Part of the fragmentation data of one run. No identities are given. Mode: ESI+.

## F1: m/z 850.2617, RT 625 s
223.0651	21
281.0519	11
297.0818	12
299.0632	25
300.0668	8
341.0189	10
355.0710	100
356.0713	31
357.0674	20
359.0298	23
371.1014	56
372.1011	14
373.0969	9
429.0897	28
430.0910	11
431.0886	8
445.1205	18
446.1213	9

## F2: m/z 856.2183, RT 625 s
223.0647	22
299.0656	27
300.0622	16
355.0709	80
356.0701	67
357.0691	66
358.0686	35
359.0262	25
361.0302	18
371.1030	60
372.1027	43
373.0977	56
430.0873	39
431.0882	31
432.0872	26
445.1227	17
448.1182	14
856.2093	100

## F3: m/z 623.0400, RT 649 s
204.9742	8
248.9806	10
329.9583	10
331.9505	9
353.9499	8
373.9603	9
393.9728	23
413.9738	11
415.9747	13
416.9722	7
455.9892	10
475.9928	16
477.9871	31
494.0033	6
540.0068	100
541.0098	9
558.0154	31
559.0194	8

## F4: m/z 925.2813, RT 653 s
223.0665	18
281.0489	12
297.0831	15
299.0652	15
355.0714	100
356.0701	44
357.0715	18
359.0285	21
371.1024	81
372.1011	19
373.0932	22
415.0377	9
429.0935	56
430.0859	10
431.0839	12
445.1217	20
446.1218	16
503.1050	14

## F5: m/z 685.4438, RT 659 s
205.0521	5
216.9213	5
237.1179	7
251.1260	6
281.1373	6
299.9540	5
323.0576	5
367.6977	6
387.1895	7
437.1960	6
490.1889	5
644.8853	5
685.4364	100

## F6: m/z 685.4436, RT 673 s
685.4358	100

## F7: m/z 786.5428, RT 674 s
122.0967	42
124.0871	100
125.0911	9
158.9638	5
216.9224	9
226.9512	9
250.1771	6
365.1940	5
495.2681	8
551.3307	18
552.3257	7
607.3948	17
608.3912	14
663.4609	24
664.4560	19
783.8726	6

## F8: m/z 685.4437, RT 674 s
685.4365	100

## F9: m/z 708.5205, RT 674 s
124.0852	5
181.0813	4
226.9506	13
404.9146	5
495.2686	39
496.2678	14
497.2695	7
551.3295	75
552.3331	23
553.3312	7
607.3907	100
608.3939	42
609.3854	9
610.4027	5
663.4554	98
664.4572	31
665.4481	9

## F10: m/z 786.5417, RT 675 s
122.0967	42
123.0454	6
124.0868	100
216.9304	5
226.9488	7
357.1658	6
391.2164	6
551.3250	35
552.3278	13
607.3953	28
608.3895	14
663.4554	36
664.4473	16
665.4600	9
783.1754	7
783.5353	6

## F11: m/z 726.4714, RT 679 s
685.4359	100
686.4392	43
687.4453	14

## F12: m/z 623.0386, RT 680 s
90.9769	10
123.0442	14
158.9643	18
226.9504	28
269.9362	10
331.9521	22
393.9704	10
413.9783	15
415.9750	16
455.9868	19
457.9764	13
475.9981	13
477.9890	20
540.0041	100
541.0073	11
558.0161	47
602.0254	10
621.3411	13

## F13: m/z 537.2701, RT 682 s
90.9770	13
123.0404	13
158.9668	21
184.8866	5
191.0285	6
203.0361	7
205.0428	6
237.1118	8
281.3004	25
282.2790	100
283.2834	15
299.3073	17
300.3063	5
318.7985	9
336.8018	5
365.1564	6
381.7985	5
419.2068	6

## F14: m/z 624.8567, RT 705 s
226.9510	10
622.0297	100
623.0316	16

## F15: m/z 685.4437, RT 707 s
107.9661	3
132.9856	2
158.9618	3
193.0841	5
226.9527	8
301.0279	2
321.1689	3
333.1819	2
335.1949	2
343.1709	2
587.7150	3
683.6157	5
685.4365	100

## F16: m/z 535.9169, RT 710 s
64.9780	19
90.9770	100
123.0416	41
132.9882	16
158.9639	50
179.0668	19
181.0836	19
193.0840	23
200.9538	38
221.1153	17
226.9534	79
237.1111	27
251.1260	16
277.1403	16
282.2807	39
293.1374	15
329.1693	17
533.2706	20

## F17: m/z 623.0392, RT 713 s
90.9781	15
123.0458	18
158.9621	26
170.0293	14
216.9244	27
226.9518	47
237.1131	17
250.9530	16
270.0016	19
277.1115	18
393.9829	17
475.9846	15
477.9890	42
540.0072	100
541.0118	14
558.0176	22
559.0207	14
621.3867	15

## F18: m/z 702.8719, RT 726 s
90.9772	7
158.9625	20
200.9561	8
226.9528	100
228.9557	5
294.9376	5
362.9262	28
430.9148	6

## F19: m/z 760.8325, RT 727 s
90.9750	6
148.9828	5
158.9648	23
200.9526	15
216.9237	44
218.9182	14
226.9525	100
284.9065	5
352.8999	24
353.9100	5
354.8927	20
362.9308	9
420.8799	13
422.8785	5
430.9178	13
457.2290	5
490.8743	8

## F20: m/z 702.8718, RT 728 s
90.9771	6
158.9642	14
226.9518	100
227.9546	4
294.9399	7
362.9262	21
430.9135	12

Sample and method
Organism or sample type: Homo sapiens
Mass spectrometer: maXis
Preparation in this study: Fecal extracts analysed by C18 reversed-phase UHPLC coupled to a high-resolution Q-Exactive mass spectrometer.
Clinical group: Crohn's disease
Material: feces
Project: IBD Severity Part 2 Human Samples
